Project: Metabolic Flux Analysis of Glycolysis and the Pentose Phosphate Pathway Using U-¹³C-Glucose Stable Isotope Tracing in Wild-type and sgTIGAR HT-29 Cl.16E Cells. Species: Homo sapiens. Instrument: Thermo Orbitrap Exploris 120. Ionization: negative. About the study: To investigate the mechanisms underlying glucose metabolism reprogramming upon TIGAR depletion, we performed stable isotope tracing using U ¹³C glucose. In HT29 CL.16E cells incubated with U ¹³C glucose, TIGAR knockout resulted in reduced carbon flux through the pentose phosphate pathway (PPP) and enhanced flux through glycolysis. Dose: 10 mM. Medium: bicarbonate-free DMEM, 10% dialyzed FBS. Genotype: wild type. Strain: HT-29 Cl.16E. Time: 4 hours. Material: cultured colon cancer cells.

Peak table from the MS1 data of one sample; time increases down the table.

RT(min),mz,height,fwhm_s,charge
6.27,264.9759,2.6e5,4,-
6.27,542.4578,2.4e5,5,2
6.27,808.4508,2.3e5,5,-
6.27,529.9650,2.2e5,3,-
6.27,611.9580,2.0e5,6,-
6.27,539.9490,2.0e5,4,-
6.28,235.9736,2.9e5,5,-
6.28,603.9566,2.6e5,6,-
6.28,88.0403,2.3e5,2,-
6.28,567.9231,1.8e5,5,-
6.28,803.4376,1.9e5,5,2
6.28,555.9589,1.8e5,4,-
6.29,168.9894,5.5e5,9,-
6.29,135.0506,1.2e6,3,-
6.29,816.9357,2.0e5,6,1
6.29,113.0155,8.6e5,5,-
6.29,136.0243,6.9e5,1,-
6.29,197.0398,4.4e5,2,-
6.29,533.9906,2.8e5,9,-
6.29,129.0194,2.2e5,10,-
6.30,173.0091,4.3e5,10,-
6.30,543.9444,2.0e5,6,-
6.30,135.0210,1.1e6,2,-
6.30,196.8948,3.7e5,3,-
6.31,112.0122,9.3e5,6,-
6.31,113.0155,9.1e5,5,-
6.31,196.0365,8.3e5,2,-
6.31,130.0874,2.8e5,27,-
6.31,195.0331,1.1e6,10,-
6.31,168.0431,7.1e5,7,-
6.31,197.0398,4.8e5,1,-
6.31,175.0158,2.7e5,4,-
6.31,116.0256,2.5e5,10,-
6.32,527.9703,1.7e6,9,1
6.32,115.0037,1.2e6,1,-
6.32,532.9872,1.1e6,9,-
6.32,114.0189,4.6e5,10,-
6.32,87.0087,3.7e5,11,-
6.32,85.0295,2.3e5,10,-
6.32,538.9568,2.1e5,3,-
6.32,631.9417,2.0e5,9,-
6.32,261.0113,6.1e5,2,-
6.33,425.0807,1.3e6,4,1
6.33,254.9912,1.0e6,2,1
6.33,194.0298,5.4e5,5,-
6.33,115.0222,4.0e5,10,-
6.33,115.0037,1.2e6,2,-
6.33,135.0210,1.1e6,1,-
6.33,113.0357,2.6e5,3,-
6.33,232.0567,1.9e5,3,-
6.33,229.0466,1.7e6,3,1
6.33,247.0572,7.3e5,3,1
6.33,342.0798,2.4e5,2,1
6.33,360.0482,2.0e5,2,-
6.34,386.0334,6.2e5,2,1
6.34,297.0002,1.8e5,6,-
6.34,294.9934,3.0e5,5,-
6.34,691.9644,2.1e5,8,-
6.35,554.9691,3.1e5,7,-
6.35,96.9696,6.0e5,2,-
6.35,549.9523,5.0e5,8,-
6.35,88.0404,1.9e5,5,-
6.36,303.0834,1.0e6,3,1
6.36,196.0365,6.7e5,4,-
6.37,187.9957,2.6e5,5,-
6.37,317.0991,5.3e5,2,1
6.37,88.9880,3.7e5,11,-
6.38,236.9880,4.4e5,7,-
6.38,288.9496,1.8e5,8,-
6.38,136.0243,8.3e5,5,-
6.38,135.0210,1.3e6,13,-
6.38,115.0037,1.2e6,11,-
6.38,96.9696,6.3e5,14,-
6.38,112.0517,6.2e5,2,-
6.38,71.0139,2.9e5,12,-
6.40,261.0728,1.6e6,3,1
6.40,354.0612,1.3e6,3,1
6.40,112.0517,6.4e5,5,-
6.41,275.0885,3.2e5,3,1
6.41,376.0432,2.4e5,2,-
6.42,271.0572,5.6e5,3,1
6.42,272.8832,2.9e5,12,-
6.42,194.9058,1.9e6,12,-
6.43,402.0109,7.6e5,4,1
6.43,116.9286,7.5e5,5,-
6.43,78.9591,6.1e5,3,-
6.43,134.8947,3.9e5,16,-
6.43,195.9058,3.0e5,15,1
6.43,610.0901,4.1e5,3,1
6.43,407.0277,2.6e5,4,1
6.44,615.1068,4.6e5,3,1
6.46,146.9660,8.9e5,7,-
6.46,134.0472,4.2e5,19,-
6.46,141.0170,1.8e6,12,-
6.46,78.9590,5.4e5,2,-
6.46,282.9577,1.9e5,11,-
6.47,143.9915,3.0e5,6,-
6.48,752.1019,2.1e5,3,1
6.48,769.0671,2.1e5,3,1
6.48,620.0202,9.0e5,3,1
6.48,764.0503,6.5e5,4,1
6.48,625.0370,2.8e5,3,1
6.49,747.0853,7.0e5,3,1
6.49,143.9915,2.8e5,3,-
6.50,195.0331,9.0e5,2,-
6.50,196.0365,5.9e5,2,-
6.51,305.0231,1.8e5,11,-
6.52,194.9058,1.7e6,2,-
6.52,116.9286,7.4e5,4,-
6.52,111.0088,2.0e6,3,-
6.52,196.0365,1.4e6,2,-
6.52,113.0155,1.4e6,3,-
6.52,112.0121,1.3e6,1,-
6.52,194.0298,1.0e6,3,-
6.52,114.0189,7.3e5,2,-
6.52,115.0222,6.6e5,3,-
6.52,87.0087,3.2e5,4,-
6.53,173.0091,4.1e5,1,-
6.53,116.0255,4.9e5,1,-
6.54,175.0158,8.8e5,1,-
6.54,612.1204,2.6e5,3,1
6.54,115.0222,2.0e6,1,-
6.54,78.9590,7.4e5,2,-
6.54,112.0517,6.2e5,2,-
6.54,168.9894,5.2e5,13,-
6.54,610.1130,4.1e5,7,-
6.55,177.0226,4.2e5,3,-
6.55,192.0231,1.9e6,2,-
6.55,89.0154,2.8e5,2,-
6.56,116.0256,8.8e5,2,-
6.56,299.0069,7.2e5,3,-
6.56,553.9241,1.8e5,4,1
6.56,297.0002,2.0e6,3,1
6.56,294.9934,1.5e6,3,1
6.56,78.9590,1.2e6,1,-
6.56,87.0087,9.5e5,2,-
6.56,296.0038,4.5e5,4,1
6.56,293.9971,4.4e5,3,-
6.56,300.0104,4.2e5,3,-
6.56,337.0405,4.1e5,3,1
6.56,374.9774,3.6e5,2,-
6.56,372.9707,3.0e5,2,-
6.56,341.0539,1.9e5,3,-
6.56,526.9251,5.7e5,4,-
6.56,531.9420,4.7e5,4,1
6.56,339.0470,4.4e5,4,1
6.56,591.9506,3.8e5,3,-
6.56,531.9294,2.2e5,4,-
6.56,298.0105,2.0e5,2,-
6.57,511.9666,5.3e5,4,1
6.57,509.9476,2.2e5,5,1
6.57,497.4576,2.0e5,3,-
6.57,115.0223,1.7e6,1,-
6.57,504.9433,1.5e6,4,1
6.57,78.9590,1.3e6,1,-
6.57,73.0295,5.3e5,2,-
6.57,566.9486,2.6e5,5,-
6.57,498.9627,2.5e5,3,2
6.57,507.4464,2.4e5,2,2
6.58,509.9600,1.6e6,4,1
6.58,217.0030,9.5e5,5,-
6.58,117.0194,8.8e5,3,-
6.58,486.9747,5.5e5,4,-
6.58,496.4544,4.1e5,3,2
6.58,255.4733,2.7e5,4,2
6.58,504.9312,2.1e5,5,1
6.58,518.4363,1.8e5,2,2
6.58,402.9949,1.9e6,5,1
6.58,254.4701,9.1e5,4,2
6.58,251.9617,8.2e5,5,2
6.58,415.9307,4.8e5,5,1
6.58,410.9139,3.2e5,5,1
6.58,586.9338,3.0e5,4,1
6.58,526.9126,2.3e5,4,1
6.58,493.9460,2.3e5,2,-
6.59,397.9201,9.1e5,4,1
6.59,571.9766,6.5e5,4,1
6.59,392.9034,5.3e5,5,-
6.59,203.0231,2.7e5,4,-
6.59,112.0234,2.2e5,4,-
6.60,78.9590,1.4e6,4,-
6.60,411.0218,2.8e5,4,-
6.60,235.9737,2.5e5,5,-
6.60,173.0092,1.2e6,5,-
6.60,85.0295,5.1e5,10,-
6.60,86.0328,5.0e5,10,-
6.61,89.0244,4.0e5,50,-
6.61,562.0505,3.9e5,4,2
6.61,203.0865,7.8e5,2,-
6.61,554.1233,6.9e5,2,1
6.61,556.1299,3.8e5,3,1
6.61,133.0328,2.4e5,2,-
6.61,87.0362,2.0e5,10,-
6.61,866.6230,1.9e5,3,2
6.61,175.0159,1.4e6,5,-
6.61,116.0256,1.1e6,7,-
6.61,143.0461,6.9e5,1,-
6.61,175.0248,6.7e5,2,-
6.61,157.0143,6.6e5,3,-
6.61,177.0226,6.1e5,4,-
6.61,560.5459,5.1e5,3,2
6.61,558.0377,4.8e5,4,2
6.61,178.0259,4.5e5,9,-
6.61,89.0154,3.3e5,8,-
6.61,559.0401,2.9e5,4,-
6.62,561.5492,5.0e5,4,-
6.62,340.0553,1.1e6,4,-
6.62,309.0769,3.0e5,3,1
6.62,310.0900,2.5e5,4,-
6.63,254.0783,1.4e6,4,1
6.63,128.0353,1.2e6,4,1
6.63,308.0733,9.7e5,4,2
6.63,297.0667,6.8e5,2,2
6.63,316.0596,6.8e5,4,-
6.63,276.1022,5.6e5,3,-
6.63,317.0630,3.6e5,4,-
6.63,342.0620,3.2e5,3,-
6.63,868.6285,3.2e5,3,-
6.63,288.0660,2.7e5,3,-
6.63,132.0294,2.6e5,4,-
6.63,620.1617,2.3e5,2,-
6.63,134.0361,2.1e5,3,-
6.63,307.0701,1.7e6,4,2
6.63,143.0462,1.1e6,3,-
6.63,482.1021,5.0e5,3,-
6.63,131.0261,4.8e5,6,-
6.63,256.0850,4.2e5,3,-
6.63,318.0662,2.6e5,3,-
6.63,85.0043,2.6e5,4,-
6.63,651.1074,2.5e5,6,-
6.63,563.0532,2.2e5,4,1
6.63,88.0404,2.1e5,47,-
6.63,152.7872,2.1e5,2,-
6.63,146.0459,1.8e5,4,-
6.63,147.0299,1.8e5,5,-
6.64,202.0788,1.9e6,5,1
6.64,296.0634,1.0e6,3,2
6.64,308.0834,1.0e6,4,1
6.64,135.0210,8.6e5,3,-
6.64,88.0121,7.1e5,10,-
6.64,201.0710,6.0e5,4,1
6.64,130.9986,5.1e5,9,-
6.64,298.0701,3.3e5,3,2
6.64,176.0192,3.1e5,8,-
6.64,619.1585,3.1e5,3,-
6.64,95.0251,2.9e5,4,-
6.64,286.0504,2.4e5,3,-
6.64,341.0587,2.3e5,4,-
6.64,133.0053,2.2e5,9,-
6.64,484.1087,1.9e5,2,-
6.64,650.1026,1.8e5,4,-
6.64,281.0375,6.3e5,5,-
6.64,306.5688,5.7e5,3,-
6.64,179.0462,3.2e5,4,-
6.64,209.1547,3.0e5,2,-
6.64,210.0884,2.9e5,4,-
6.64,277.1057,2.7e5,3,-
6.64,559.5413,2.1e5,4,2
6.64,74.0247,1.9e5,3,-
6.65,637.1409,9.4e5,7,-
6.65,152.7874,2.0e5,1,-
6.65,317.5646,1.9e5,4,-
6.65,88.0395,2.3e5,7,-
6.65,326.0429,2.3e5,4,-
6.66,175.0159,1.5e6,4,-
6.66,87.0087,1.2e6,8,-
6.66,649.1012,4.4e5,7,-
6.66,130.0227,3.7e5,10,-
6.66,174.0125,1.9e5,5,-
6.66,129.0194,7.7e5,9,-
6.66,638.1440,5.1e5,7,1
6.66,96.0091,2.1e5,5,-
6.67,334.0320,4.2e5,3,2
6.67,74.0248,1.9e5,14,-
6.67,135.0209,6.8e5,1,-
6.67,333.0286,6.3e5,3,2
6.67,670.0611,2.2e5,2,-
6.68,112.0517,6.9e5,15,-
6.68,361.9962,3.3e5,3,-
6.68,96.9696,3.2e5,2,-
6.68,671.0643,3.0e5,3,-
6.68,70.3478,2.0e5,7,-
6.68,335.0354,1.9e5,2,2
6.68,667.0644,1.8e6,3,1
6.68,334.0263,3.2e5,3,-
6.68,90.0188,2.4e5,10,-
6.69,337.0406,1.8e5,4,-
6.69,657.1161,7.5e5,3,1
6.69,671.0806,3.5e5,4,-
6.69,689.0461,2.3e5,3,-
6.70,655.1087,1.4e6,4,1
6.70,442.0171,7.1e5,4,1
6.70,135.0210,6.8e5,1,-
6.70,193.0303,2.5e5,2,-
6.70,447.0339,7.3e5,4,1
6.70,194.9058,6.6e5,1,-
6.70,677.0904,6.1e5,3,1
6.70,116.9286,3.8e5,2,-
6.70,679.0980,3.3e5,3,1
6.70,236.9880,2.2e5,7,-
6.72,112.0122,8.5e5,1,-
6.72,135.0210,6.9e5,3,-
6.72,194.9058,1.6e6,1,-
6.73,189.0405,2.8e5,3,-
6.73,78.9591,5.9e5,4,-
6.75,116.9286,7.3e5,5,-
6.75,146.9660,6.8e5,4,-
6.75,194.9058,1.7e6,4,-
6.75,272.8832,2.8e5,4,-
6.76,135.0210,7.0e5,3,-
6.77,452.0825,1.5e6,4,1
6.77,474.0644,3.2e5,4,1
6.78,114.0189,1.1e6,1,-
6.78,173.0091,5.0e5,1,-
6.78,175.0158,5.8e5,2,-
6.79,194.0298,1.5e6,2,-
6.79,312.9496,2.9e5,4,-
6.79,88.0121,2.7e5,4,-
6.79,290.9677,1.0e6,3,-
6.79,87.0087,5.7e5,2,-
6.79,201.0255,5.4e5,10,-
6.79,134.8947,4.8e5,11,-
6.79,116.0256,4.6e5,4,-
6.79,118.0412,3.2e5,2,-
6.79,85.0295,2.8e5,4,-
6.79,635.0312,2.2e5,5,-
6.80,584.0439,1.2e6,3,-
6.80,115.0222,1.1e6,4,-
6.80,295.9845,4.1e5,3,1
6.80,613.0495,3.4e5,4,-
6.80,96.9696,3.4e5,45,-
6.80,408.0117,9.5e5,4,1
6.80,589.0606,9.4e5,3,-
6.80,294.9934,8.4e5,4,1
6.80,173.0091,6.2e5,1,1
6.80,323.0287,3.0e5,4,-
6.80,631.5193,2.7e5,4,2
6.80,89.0429,2.4e5,4,-
6.80,86.0328,2.1e5,4,-
6.80,630.0143,2.0e5,4,-
6.80,297.0002,8.1e5,3,1
6.80,622.9899,3.7e5,4,-
6.80,656.0098,2.9e5,5,1
6.80,203.0866,2.5e5,4,-
6.80,303.0109,2.2e5,2,-
6.80,296.0038,2.1e5,4,-
6.80,300.0103,1.8e5,4,-
6.80,131.0261,1.8e5,4,-
6.81,612.0459,1.3e6,4,-
6.81,197.0398,8.4e5,4,-
6.81,601.0091,6.6e5,5,1
6.81,614.0524,3.6e5,4,1
6.81,732.9958,3.1e5,6,-
6.81,608.0330,3.1e5,4,-
6.81,299.0070,2.9e5,4,-
6.81,129.0194,2.9e5,4,-
6.81,293.9971,2.6e5,3,-
6.81,623.0037,1.9e5,4,-
6.81,629.0110,1.8e6,5,-
6.81,634.0279,7.8e5,5,-
6.81,175.0159,6.9e5,3,1
6.81,177.0226,2.9e5,4,-
6.82,650.9927,5.6e5,5,1
6.82,618.0201,3.5e5,4,1
6.82,178.0259,1.8e5,4,-
6.82,644.9868,2.5e5,5,-
6.82,636.0345,2.0e5,5,-
6.83,135.0210,6.5e5,2,-
6.83,136.0243,4.1e5,4,-
6.83,620.5284,3.0e5,4,2
6.83,748.9706,2.0e5,5,-
6.84,194.9058,1.7e6,3,-
6.84,141.0170,1.7e6,9,-
6.84,146.9660,9.4e5,1,-
6.84,116.9286,8.3e5,3,-
6.85,195.9058,2.7e5,17,1
6.86,135.0210,3.8e5,15,-
6.89,146.9660,1.7e6,3,-
6.89,143.9915,5.7e5,4,-
6.90,194.9059,1.3e6,3,-
6.91,387.0262,2.3e5,16,-
6.94,282.9578,2.1e5,15,-
6.95,201.0255,4.4e5,22,-
6.95,194.9058,1.1e6,6,-
6.96,143.9915,6.3e5,9,-
7.00,305.0231,3.4e5,43,1
7.01,116.9286,7.0e5,5,-
7.07,112.0517,4.9e5,4,-
7.08,419.1137,2.6e5,12,1
7.09,255.1075,1.3e6,10,1
7.09,369.1980,5.2e5,6,-
7.09,337.1106,2.2e5,10,-
7.09,451.2012,1.8e5,7,1
7.09,131.0826,1.5e6,8,1
7.09,133.0143,6.5e5,15,-
7.09,156.0779,1.9e5,8,-
7.10,154.9474,3.9e5,16,-
7.10,231.0630,2.5e5,9,-
7.10,258.0820,9.7e5,7,1
7.10,501.1168,2.2e5,11,-
